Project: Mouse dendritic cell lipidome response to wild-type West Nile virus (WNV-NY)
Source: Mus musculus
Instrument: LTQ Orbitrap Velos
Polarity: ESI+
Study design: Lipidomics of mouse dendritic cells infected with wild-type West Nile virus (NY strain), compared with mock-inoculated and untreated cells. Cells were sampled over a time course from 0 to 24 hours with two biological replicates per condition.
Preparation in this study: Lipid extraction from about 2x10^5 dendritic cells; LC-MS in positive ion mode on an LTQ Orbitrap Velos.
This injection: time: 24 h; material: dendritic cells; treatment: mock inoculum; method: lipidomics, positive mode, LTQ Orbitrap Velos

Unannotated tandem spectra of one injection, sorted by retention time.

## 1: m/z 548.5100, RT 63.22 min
> 25 %: m/z 282.293 / 284.289 / 475.359 / 530.580 / 531.560 / 548.513
≤ 25 %: m/z 265.318 / 283.253 / 306.336 / 310.335 / 324.184 / 419.309 / 438.472 / 464.520 / 492.496 / 493.404 / 503.585 / 513.601

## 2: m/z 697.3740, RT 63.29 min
> 25 %: m/z 264.272 / 265.275 / 311.297
≤ 25 %: m/z 95.087 / 252.272 / 256.914 / 278.287 / 283.264 / 312.302 / 315.923 / 340.009 / 359.025 / 412.210 / 519.470 / 557.162 / 584.889 / 614.071 / 695.221

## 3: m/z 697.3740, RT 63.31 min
> 25 %: m/z 264.265 / 311.235 / 323.295 / 339.991 / 516.526 / 517.547 / 678.847 / 679.655 / 680.374
≤ 25 %: m/z 265.238 / 305.352 / 312.355 / 341.090 / 519.632 / 534.593 / 535.657 / 573.628 / 641.393

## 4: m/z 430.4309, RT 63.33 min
> 25 %: m/z 98.985
≤ 25 %: m/z 92.027 / 111.131 / 193.073 / 194.998 / 208.956 / 210.951 / 230.047 / 255.005 / 311.297 / 319.126 / 357.128 / 360.033 / 361.032 / 413.078

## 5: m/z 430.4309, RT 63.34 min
> 25 %: m/z 311.352 / 318.913 / 320.952 / 342.071 / 413.503
≤ 25 %: m/z 109.131 / 165.188 / 178.098 / 205.181 / 208.962 / 220.281 / 249.160 / 319.973 / 341.177 / 343.205 / 346.357 / 370.146 / 395.457

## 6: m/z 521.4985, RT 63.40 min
> 25 %: m/z 431.454 / 449.427
≤ 25 %: m/z 125.077 / 281.290 / 283.278 / 293.323 / 309.291 / 311.257 / 339.336 / 353.345 / 413.472 / 432.084 / 447.510 / 450.069 / 467.459 / 503.498

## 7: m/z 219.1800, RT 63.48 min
> 25 %: m/z 140.994 / 149.133 / 163.114 / 201.138
≤ 25 %: m/z 93.060 / 107.137 / 109.035 / 123.151 / 145.163 / 148.107 / 159.098 / 162.107 / 175.120 / 177.213 / 181.098 / 201.987

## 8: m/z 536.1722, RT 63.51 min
> 25 %: m/z 149.047 / 281.054 / 299.065 / 415.042
≤ 25 %: m/z 167.057 / 221.087 / 223.066 / 239.098 / 254.251 / 271.278 / 280.267 / 282.282 / 308.298 / 325.325 / 341.022 / 344.980 / 359.032 / 503.114

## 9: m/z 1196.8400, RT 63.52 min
> 25 %: m/z 219.177 / 220.180 / 563.234 / 564.237 / 565.240 / 619.297 / 620.300 / 621.303 / 675.359 / 676.364 / 677.366 / 732.427 / 733.430 / 788.489 / 789.493 / 845.557 / 901.620
≤ 25 %: m/z 731.419

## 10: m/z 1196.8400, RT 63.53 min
> 25 %: m/z 620.347 / 676.412 / 677.378 / 729.249 / 730.314 / 731.342 / 732.429 / 733.426 / 785.522 / 786.395 / 787.377 / 841.402 / 842.458 / 843.432 / 897.599 / 898.513 / 899.444
≤ 25 %: m/z 564.258

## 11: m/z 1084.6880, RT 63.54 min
> 25 %: m/z 1011.635 / 1028.604 / 1067.743
≤ 25 %: m/z 353.273 / 635.562 / 686.221 / 800.662 / 830.702 / 909.884 / 949.926 / 971.638 / 972.586 / 1012.405 / 1025.184 / 1027.088 / 1031.938 / 1041.124 / 1067.080

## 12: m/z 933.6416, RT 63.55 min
> 25 %: m/z 877.518
≤ 25 %: m/z 213.965 / 256.174 / 256.825 / 321.752 / 326.799 / 347.065 / 399.022 / 478.821 / 481.570 / 585.962 / 615.243 / 726.277 / 821.453

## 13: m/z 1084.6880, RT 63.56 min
> 25 %: m/z 1011.706 / 1028.618 / 1067.556
≤ 25 %: m/z 535.389 / 806.932 / 939.644 / 972.564 / 996.957 / 1014.956 / 1027.699 / 1029.292 / 1055.702 / 1066.113 / 1068.349 / 1069.407

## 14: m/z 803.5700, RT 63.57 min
> 25 %: m/z 184.075
≤ 25 %: m/z 121.029 / 129.946 / 185.078 / 195.038 / 230.038 / 295.044 / 301.265 / 309.328 / 322.066 / 509.345 / 555.499 / 694.374 / 735.893 / 750.483 / 767.297 / 767.451 / 768.495

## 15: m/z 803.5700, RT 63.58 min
> 25 %: m/z 184.062 / 219.127 / 220.072 / 745.708 / 750.540 / 768.635 / 785.684 / 786.605
≤ 25 %: m/z 221.249 / 621.630 / 662.607 / 730.284 / 743.791 / 744.620 / 747.425 / 755.271 / 767.953 / 784.635

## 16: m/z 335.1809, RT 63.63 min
> 25 %: m/z 223.030 / 243.179 / 271.201 / 279.125
≤ 25 %: m/z 149.029 / 193.055 / 205.126 / 213.163 / 215.158 / 249.146 / 277.182 / 279.934 / 281.184 / 305.194 / 317.370

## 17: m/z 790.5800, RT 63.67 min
> 25 %: m/z 184.019 / 605.581
≤ 25 %: m/z 185.103 / 480.469 / 519.569 / 550.387 / 649.673 / 663.523 / 731.686 / 747.579 / 771.846 / 772.682 / 773.679

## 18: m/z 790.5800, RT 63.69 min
> 25 %: m/z 184.044 / 605.644
≤ 25 %: m/z 185.097 / 519.561 / 550.378 / 649.603 / 663.572 / 747.638 / 772.795 / 773.818

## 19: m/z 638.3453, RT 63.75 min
> 25 %: m/z 582.252
≤ 25 %: m/z 111.917 / 148.133 / 212.099 / 245.087 / 253.782 / 269.250 / 274.097 / 283.267 / 306.077 / 325.935 / 393.092 / 394.090 / 509.898 / 525.187 / 526.189 / 581.251 / 625.248

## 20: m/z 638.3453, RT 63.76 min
> 25 %: m/z 582.282 / 621.216
≤ 25 %: m/z 269.320 / 353.400 / 526.223 / 565.624 / 581.190 / 583.317 / 593.578 / 603.642 / 619.631 / 621.960 / 629.319

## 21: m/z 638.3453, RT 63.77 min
> 25 %: m/z 582.275 / 621.426
≤ 25 %: m/z 269.257 / 311.215 / 368.388 / 525.328 / 565.612 / 581.145 / 583.258 / 592.644 / 603.665 / 619.733 / 620.783

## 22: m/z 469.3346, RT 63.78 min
> 25 %: m/z 329.158 / 397.405 / 451.436
≤ 25 %: m/z 213.109 / 244.282 / 272.325 / 357.277 / 367.320 / 383.258 / 385.405 / 403.472 / 409.434 / 413.059 / 414.328 / 427.266 / 433.459 / 450.513 / 452.439

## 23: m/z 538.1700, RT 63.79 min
> 25 %: m/z 149.047 / 167.057 / 281.054 / 281.299 / 282.282 / 283.052 / 299.065 / 299.309 / 300.065 / 301.062 / 417.040 / 505.112
≤ 25 %: m/z 271.278 / 282.055 / 300.312 / 327.341 / 361.030 / 416.042

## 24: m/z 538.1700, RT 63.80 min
> 25 %: m/z 281.234 / 505.148 / 521.136
≤ 25 %: m/z 253.271 / 282.199 / 283.057 / 299.260 / 300.272 / 309.338 / 327.332 / 447.460 / 504.174 / 519.742

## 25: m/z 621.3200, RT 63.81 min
> 25 %: m/z 509.237 / 565.300
≤ 25 %: m/z 215.157 / 241.184 / 243.232 / 271.212 / 279.104 / 335.189 / 337.387 / 433.191 / 453.127 / 566.229

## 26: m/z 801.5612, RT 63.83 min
> 25 %: m/z 219.128
≤ 25 %: m/z 184.077 / 195.124 / 203.084 / 219.837 / 504.264 / 560.140 / 728.608 / 782.618 / 783.925 / 784.587

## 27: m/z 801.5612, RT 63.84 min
> 25 %: m/z 219.107
≤ 25 %: m/z 184.079 / 203.150 / 560.238 / 616.345 / 660.772 / 728.358 / 782.843 / 783.879 / 784.554

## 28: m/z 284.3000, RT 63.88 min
> 25 %: m/z 249.201 / 266.211 / 267.277
≤ 25 %: m/z 88.110 / 111.153 / 116.136 / 129.165 / 158.204 / 171.133 / 172.224 / 178.172 / 199.212 / 214.259 / 224.141 / 247.180 / 248.256 / 250.095 / 256.259

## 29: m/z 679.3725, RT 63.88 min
> 25 %: m/z 184.075
≤ 25 %: m/z 95.086 / 105.970 / 113.090 / 121.103 / 185.079 / 275.080 / 313.910 / 382.980 / 473.498 / 557.243

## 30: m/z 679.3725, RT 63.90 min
> 25 %: m/z 183.991 / 321.990 / 323.362 / 623.496 / 660.708 / 661.707 / 662.416
≤ 25 %: m/z 185.019 / 227.282 / 305.321 / 309.332 / 310.238 / 437.411 / 451.324 / 493.522 / 505.498 / 607.615 / 619.500

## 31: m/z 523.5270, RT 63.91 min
> 25 %: m/z 267.269 / 281.277 / 285.279 / 299.268 / 505.537
≤ 25 %: m/z 253.247 / 254.228 / 268.235 / 271.263 / 282.239 / 295.302 / 296.355 / 313.290 / 432.473 / 433.439 / 450.474 / 451.458 / 468.401

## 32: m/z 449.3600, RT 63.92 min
> 25 %: m/z 431.469
≤ 25 %: m/z 99.137 / 141.094 / 142.102 / 143.128 / 149.070 / 151.160 / 289.240 / 290.217 / 291.179 / 308.206 / 309.209 / 323.400 / 399.486 / 403.496 / 413.454 / 430.526 / 432.423

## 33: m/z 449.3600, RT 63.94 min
> 25 %: m/z 431.468
≤ 25 %: m/z 85.113 / 86.103 / 99.108 / 100.134 / 141.127 / 142.128 / 143.116 / 289.241 / 290.192 / 291.133 / 308.228 / 309.195 / 399.404 / 403.485 / 413.430 / 430.519 / 432.401

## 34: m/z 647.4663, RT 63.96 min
> 25 %: m/z 441.314 / 591.455
≤ 25 %: m/z 347.137 / 385.321 / 442.298 / 535.495 / 592.476 / 628.672 / 629.707 / 630.565

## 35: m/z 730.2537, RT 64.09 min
> 25 %: m/z 681.241
≤ 25 %: m/z 184.060 / 237.047 / 311.079 / 589.571 / 680.623 / 681.923

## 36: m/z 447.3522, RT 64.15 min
> 25 %: m/z 141.054 / 289.059 / 307.169
≤ 25 %: m/z 99.099 / 149.019 / 429.512

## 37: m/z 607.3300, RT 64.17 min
> 25 %: m/z 279.121 / 280.121 / 336.214 / 550.356 / 551.344
≤ 25 %: m/z 241.069 / 271.223 / 272.197 / 273.215 / 281.129 / 297.091 / 298.119 / 335.189 / 337.214 / 493.269 / 494.271 / 495.279 / 589.616

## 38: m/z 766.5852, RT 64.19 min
> 25 %: m/z 184.046 / 625.589
≤ 25 %: m/z 480.420 / 493.533 / 495.522 / 521.615 / 523.600 / 526.370 / 748.742 / 749.700

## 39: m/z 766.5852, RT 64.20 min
> 25 %: m/z 184.015 / 625.568
≤ 25 %: m/z 480.389 / 495.479 / 521.577 / 523.522 / 526.371 / 626.282 / 748.744 / 749.744

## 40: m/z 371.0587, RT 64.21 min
> 25 %: m/z 328.976 / 355.045
≤ 25 %: m/z 129.064 / 147.021 / 161.093 / 195.002 / 203.066 / 237.039 / 241.205 / 259.161 / 268.916 / 286.685 / 294.994 / 299.286 / 300.330 / 311.071 / 313.127 / 353.053

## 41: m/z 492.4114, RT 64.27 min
> 25 %: m/z 282.251 / 447.337
≤ 25 %: m/z 228.216 / 265.276 / 419.386 / 437.254 / 474.494 / 475.389

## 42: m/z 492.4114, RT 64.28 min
> 25 %: m/z 282.230 / 447.349
≤ 25 %: m/z 228.180 / 265.250 / 419.380 / 437.169 / 446.493 / 448.001 / 474.432 / 475.405

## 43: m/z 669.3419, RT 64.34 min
> 25 %: m/z 295.241 / 339.951 / 652.171
≤ 25 %: m/z 277.250 / 283.258 / 311.194 / 340.991 / 624.340 / 650.028 / 650.972 / 652.951

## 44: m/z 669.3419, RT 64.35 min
> 25 %: m/z 295.298 / 340.025 / 652.228
≤ 25 %: m/z 283.323 / 311.334 / 613.445 / 624.451 / 650.667

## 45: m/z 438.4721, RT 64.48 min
> 25 %: m/z 228.227 / 383.219
≤ 25 %: m/z 200.237 / 229.156 / 256.181 / 327.150 / 363.402 / 382.091 / 384.345 / 401.478 / 402.452 / 419.410 / 420.429 / 421.395

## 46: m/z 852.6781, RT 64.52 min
> 25 %: m/z 551.635 / 565.619 / 579.586 / 794.701 / 834.870 / 835.852
≤ 25 %: m/z 553.501 / 578.657 / 597.598 / 607.673 / 627.633 / 711.822 / 754.619 / 789.409 / 796.624 / 816.865 / 817.715 / 833.975

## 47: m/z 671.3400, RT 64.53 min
> 25 %: m/z 295.312 / 654.199
≤ 25 %: m/z 278.308 / 279.255 / 296.318 / 297.291 / 340.069 / 341.144 / 342.060 / 635.571 / 652.890 / 654.843

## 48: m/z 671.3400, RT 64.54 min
> 25 %: m/z 295.323 / 654.140
≤ 25 %: m/z 277.331 / 278.328 / 297.271 / 312.165 / 340.089 / 341.099 / 342.112 / 392.406 / 425.447 / 454.956 / 480.370 / 587.527 / 615.379 / 652.130 / 652.883 / 654.853

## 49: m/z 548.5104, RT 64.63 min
> 25 %: m/z 282.230 / 284.245 / 475.283 / 530.481 / 531.529
≤ 25 %: m/z 265.224 / 281.345 / 305.084 / 306.164 / 309.303 / 310.277 / 311.320 / 312.283 / 417.428 / 418.262 / 419.393 / 476.401 / 493.206

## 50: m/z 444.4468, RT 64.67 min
> 25 %: m/z 426.513 / 427.482 / 429.146
≤ 25 %: m/z 109.123 / 149.180 / 163.101 / 194.003 / 207.132 / 257.248 / 261.307 / 356.265 / 371.418 / 385.314 / 386.403 / 387.955 / 398.348 / 434.715 / 435.670

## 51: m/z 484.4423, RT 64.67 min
> 25 %: m/z 91.982 / 97.102 / 102.070 / 141.028 / 188.986 / 323.273 / 333.141 / 467.420 / 478.250

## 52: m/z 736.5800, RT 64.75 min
> 25 %: m/z 184.075 / 185.079
≤ 25 %: m/z 186.080 / 736.583

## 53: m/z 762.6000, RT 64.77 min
> 25 %: m/z 184.075
≤ 25 %: m/z 185.079 / 186.080 / 315.312 / 316.315

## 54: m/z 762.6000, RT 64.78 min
> 25 %: m/z 183.997 / 184.997
≤ 25 %: m/z 186.007 / 378.295

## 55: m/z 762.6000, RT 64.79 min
> 25 %: m/z 184.063
≤ 25 %: m/z 185.036 / 186.031

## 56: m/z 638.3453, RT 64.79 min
> 25 %: m/z 526.190 / 582.253
≤ 25 %: m/z 95.087 / 97.102 / 283.266 / 309.285 / 310.288 / 337.029 / 393.092 / 394.094 / 525.186 / 581.249

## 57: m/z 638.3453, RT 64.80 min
> 25 %: m/z 582.300 / 621.421
≤ 25 %: m/z 283.261 / 395.346 / 526.226 / 581.259 / 583.369 / 593.728 / 619.589 / 620.667

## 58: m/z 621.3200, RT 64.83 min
> 25 %: m/z 509.207 / 565.232
≤ 25 %: m/z 215.074 / 241.136 / 271.166 / 279.036 / 335.124 / 337.374 / 433.173 / 453.110 / 621.317

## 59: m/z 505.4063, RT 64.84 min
> 25 %: m/z 487.496
≤ 25 %: m/z 225.119 / 235.158 / 265.309 / 267.182 / 297.310 / 365.301 / 373.288 / 379.345 / 407.433 / 421.436 / 431.384 / 449.306 / 461.344 / 469.505 / 477.492 / 488.370 / 497.090

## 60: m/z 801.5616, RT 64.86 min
> 25 %: m/z 184.075
≤ 25 %: m/z 125.001 / 185.080 / 186.080 / 219.177
